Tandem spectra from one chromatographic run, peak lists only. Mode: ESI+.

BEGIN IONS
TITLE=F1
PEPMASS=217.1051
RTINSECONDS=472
217.106 999
153.000 130
134.028 109
95.082 102
179.102 98
154.982 86
92.902 84
143.003 79
164.975 75
99.043 72
130.082 68
203.011 58
205.135 42
END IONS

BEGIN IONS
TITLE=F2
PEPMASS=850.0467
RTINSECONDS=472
808.000 999
809.008 174
850.051 124
197.077 117
675.997 99
228.911 94
299.934 89
123.044 88
846.448 87
227.927 85
193.096 81
320.924 80
847.599 75
209.078 71
415.184 65
212.921 62
207.109 54
251.125 54
336.941 54
491.242 54
535.229 52
125.061 49
END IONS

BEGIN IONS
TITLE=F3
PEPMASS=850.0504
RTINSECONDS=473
808.001 999
675.972 201
809.005 150
227.922 145
850.052 127
228.912 107
847.424 77
808.068 66
401.178 58
137.059 50
248.918 49
477.236 45
351.135 45
425.238 43
847.606 43
319.938 41
394.902 41
207.918 40
411.937 40
END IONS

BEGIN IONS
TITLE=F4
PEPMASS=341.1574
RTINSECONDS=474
341.156 999
163.080 432
115.077 378
123.042 364
339.140 354
339.178 335
137.057 310
181.088 306
209.074 276
99.120 267
139.991 267
255.120 267
153.053 228
197.057 223
279.130 223
81.032 218
191.115 213
99.042 204
248.235 204
165.059 194
198.083 194
211.067 194
END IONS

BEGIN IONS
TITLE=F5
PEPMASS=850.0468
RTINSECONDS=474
808.000 999
123.041 159
809.000 146
563.963 108
245.935 97
228.917 91
543.964 76
675.975 73
175.989 71
227.928 66
78.913 57
807.898 51
158.877 47
208.911 46
299.928 42
319.937 42
281.138 41
355.138 40
END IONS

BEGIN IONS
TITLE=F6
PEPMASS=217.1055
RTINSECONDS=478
217.107 999
97.071 187
151.940 136
198.147 112
121.100 102
137.922 102
133.928 92
143.034 90
98.962 83
111.079 80
174.987 75
116.975 73
153.938 66
196.998 56
END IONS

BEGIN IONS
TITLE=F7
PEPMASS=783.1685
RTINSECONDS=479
783.165 999
123.082 289
123.044 271
385.185 216
165.053 197
265.103 189
125.060 181
431.089 179
564.058 176
181.085 155
177.112 137
481.241 137
303.237 129
137.062 116
355.956 113
612.256 113
107.089 108
197.127 105
111.123 103
156.981 103
425.215 103
505.101 103
END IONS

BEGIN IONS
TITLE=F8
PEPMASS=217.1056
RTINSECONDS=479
217.105 999
92.905 123
122.070 120
115.072 90
136.988 83
175.978 80
198.104 80
99.079 78
165.102 58
END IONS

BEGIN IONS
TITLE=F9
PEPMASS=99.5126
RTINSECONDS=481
88.005 999
98.007 435
97.010 337
79.000 196
83.087 169
79.997 123
89.002 113
93.007 68
83.938 63
96.102 50
END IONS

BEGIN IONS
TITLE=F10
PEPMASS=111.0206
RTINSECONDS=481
97.009 999
88.004 798
78.999 582
98.006 316
106.014 227
89.001 162
79.998 136
100.013 100
93.003 75
83.997 69
109.019 67
91.008 56
101.013 53
107.011 41
98.962 40
END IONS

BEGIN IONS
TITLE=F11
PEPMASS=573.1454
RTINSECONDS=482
573.147 999
301.057 72
239.079 69
329.151 60
123.044 60
237.079 58
302.066 55
224.069 55
208.034 48
209.034 48
238.083 45
83.088 42
305.169 40
223.061 37
417.036 34
571.522 34
223.094 34
225.043 34
299.132 34
175.110 33
191.004 33
195.140 33
END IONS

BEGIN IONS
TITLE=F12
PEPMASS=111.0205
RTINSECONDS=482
97.010 999
88.004 884
78.999 589
106.014 369
98.004 200
89.002 182
83.997 163
100.013 132
79.996 104
93.002 93
107.013 85
109.016 56
96.009 54
87.003 51
98.998 45
END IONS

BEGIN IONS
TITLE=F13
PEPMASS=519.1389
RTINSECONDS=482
299.063 999
281.051 387
149.045 332
147.065 290
344.977 252
167.056 218
300.065 206
415.038 199
265.021 190
207.032 177
359.034 177
190.999 171
267.001 162
223.064 160
283.031 151
282.055 144
326.966 138
416.038 120
301.066 115
248.991 106
221.083 87
150.046 87
END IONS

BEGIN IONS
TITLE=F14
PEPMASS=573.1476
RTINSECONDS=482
573.148 999
239.080 110
123.043 88
237.084 57
299.057 55
197.086 44
149.048 41
277.152 39
123.116 35
223.066 35
255.115 34
357.077 34
147.075 33
295.152 33
361.028 33
250.986 32
355.070 32
227.041 30
283.047 30
327.151 30
153.053 29
207.070 29
END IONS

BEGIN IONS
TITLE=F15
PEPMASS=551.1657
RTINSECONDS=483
299.061 999
355.073 896
237.081 824
356.072 743
149.045 598
281.048 589
371.109 500
268.005 483
223.072 440
267.000 393
207.032 346
91.059 329
265.145 286
549.309 286
416.030 265
123.044 260
423.229 256
329.155 248
279.119 243
165.088 239
549.376 239
415.038 235
END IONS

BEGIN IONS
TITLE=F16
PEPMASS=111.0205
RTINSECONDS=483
88.005 999
97.010 932
78.999 550
100.013 285
89.002 280
106.015 278
98.005 236
83.996 153
79.998 136
107.013 73
END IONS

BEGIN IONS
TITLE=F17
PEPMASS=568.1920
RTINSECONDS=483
565.335 999
237.081 734
566.338 461
299.066 420
267.001 291
371.102 284
251.118 280
282.278 280
237.104 269
565.571 265
284.301 254
309.260 243
281.049 240
224.075 232
267.124 225
325.134 225
197.075 221
285.013 210
238.084 203
223.063 199
225.045 199
307.144 199
END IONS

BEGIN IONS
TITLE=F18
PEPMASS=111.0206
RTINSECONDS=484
97.010 999
88.005 916
78.999 391
98.003 261
106.016 234
89.003 223
109.020 160
79.996 145
100.013 112
93.002 84
101.011 59
91.006 52
99.000 45
84.000 44
END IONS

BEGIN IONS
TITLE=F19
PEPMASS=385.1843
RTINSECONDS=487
207.033 999
225.044 970
191.002 617
223.064 592
209.012 337
281.049 209
149.049 207
167.061 188
265.027 135
248.989 129
299.061 128
297.081 124
255.122 119
267.000 119
121.064 107
109.099 95
180.980 90
383.164 90
121.102 85
151.024 85
385.182 85
283.022 83
END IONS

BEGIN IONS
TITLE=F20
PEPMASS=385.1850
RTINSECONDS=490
225.045 999
207.033 975
191.002 798
223.065 598
209.012 557
385.188 467
123.042 393
299.064 231
265.021 170
248.987 157
137.057 156
149.044 142
181.087 142
355.069 140
383.202 136
189.023 132
167.056 130
133.011 128
281.050 128
267.000 121
169.048 120
383.162 117
END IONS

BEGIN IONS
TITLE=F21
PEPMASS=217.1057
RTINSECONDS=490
217.105 999
88.076 112
135.925 108
151.938 102
100.021 92
176.119 77
159.126 75
145.014 67
190.013 67
124.082 65
157.109 63
138.970 57
175.108 57
161.130 55
94.071 43
185.978 43
215.123 43
155.013 24
END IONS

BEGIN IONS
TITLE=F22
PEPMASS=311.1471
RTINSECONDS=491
309.138 999
225.045 512
181.084 508
123.039 369
123.080 324
113.061 282
207.034 282
115.078 254
191.002 254
138.067 240
179.068 237
227.120 233
81.028 198
97.066 191
253.111 191
195.098 188
165.084 185
95.084 181
256.126 174
237.108 167
196.066 146
212.866 143
END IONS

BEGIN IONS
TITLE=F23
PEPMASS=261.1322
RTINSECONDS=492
261.131 999
151.080 139
188.966 127
215.002 127
130.100 124
141.089 124
238.157 105
165.089 102
115.006 96
233.053 87
121.099 84
83.051 77
174.987 74
222.936 74
223.065 74
133.102 71
204.145 62
204.967 53
END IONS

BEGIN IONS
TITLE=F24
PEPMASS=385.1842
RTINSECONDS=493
225.046 999
207.033 863
191.002 700
223.069 354
209.012 300
299.065 273
385.183 149
164.081 143
137.056 135
133.015 133
281.050 126
383.204 115
124.047 109
197.080 99
355.080 97
149.045 96
123.042 94
205.016 89
283.029 85
205.094 77
162.967 74
383.161 73
END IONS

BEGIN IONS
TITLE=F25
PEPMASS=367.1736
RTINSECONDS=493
123.043 999
365.197 673
237.110 539
365.155 471
365.137 404
267.000 359
285.009 342
355.076 314
181.086 298
331.270 269
109.101 236
195.105 236
310.130 230
281.179 224
293.135 219
314.284 219
185.136 213
134.102 208
86.103 202
158.958 202
177.124 202
237.043 202
END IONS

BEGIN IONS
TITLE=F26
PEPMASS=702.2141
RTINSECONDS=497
371.102 999
225.044 591
429.092 481
355.072 471
266.999 452
299.063 442
223.065 440
207.034 439
281.054 391
285.010 321
372.099 279
445.120 260
265.023 237
359.032 233
297.085 228
430.096 222
123.040 191
167.059 175
209.013 170
446.123 148
149.047 133
268.000 125
END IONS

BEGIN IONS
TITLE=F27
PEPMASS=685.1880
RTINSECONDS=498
223.064 999
355.073 921
371.103 849
225.042 696
207.033 592
267.000 548
149.046 545
429.091 528
359.029 527
285.012 475
281.051 451
299.063 424
430.087 403
147.067 360
445.121 319
191.002 296
372.100 288
250.967 263
248.990 251
341.020 250
356.073 250
268.987 228
END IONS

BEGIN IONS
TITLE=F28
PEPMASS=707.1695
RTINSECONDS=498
707.170 999
357.071 48
373.101 37
223.064 37
356.073 34
431.089 30
225.057 29
299.064 29
371.102 29
372.100 28
207.034 28
355.074 25
447.121 20
430.090 19
224.065 19
297.087 18
298.084 16
149.046 16
374.098 16
301.057 14
448.120 14
361.028 13
END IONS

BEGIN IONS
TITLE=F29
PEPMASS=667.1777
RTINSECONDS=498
429.089 999
359.029 779
355.072 505
225.044 445
430.091 406
149.046 360
147.066 331
341.018 317
207.033 302
239.097 251
431.087 237
299.061 235
285.011 199
221.086 196
360.033 178
266.998 169
324.987 165
167.057 163
357.066 134
356.070 133
281.051 120
191.002 108
END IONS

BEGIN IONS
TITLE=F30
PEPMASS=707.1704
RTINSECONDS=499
707.169 999
373.100 57
371.101 55
223.063 34
356.068 32
372.104 31
225.046 28
357.065 28
225.057 27
355.075 26
207.036 25
431.090 25
430.090 24
299.070 23
432.089 20
301.058 20
282.051 19
447.115 19
300.065 17
267.000 16
429.090 15
281.055 12
END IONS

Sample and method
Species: Eggerthella lenta
Mass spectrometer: maXis
Preparation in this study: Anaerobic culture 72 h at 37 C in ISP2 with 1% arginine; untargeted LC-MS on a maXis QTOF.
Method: maXis
Strain: A2
Setting: anaerobic, 37 C
Medium: ISP2 with 1% arginine
Time: 72 h
Title: UCSF E lenta cultures of 30 isolates
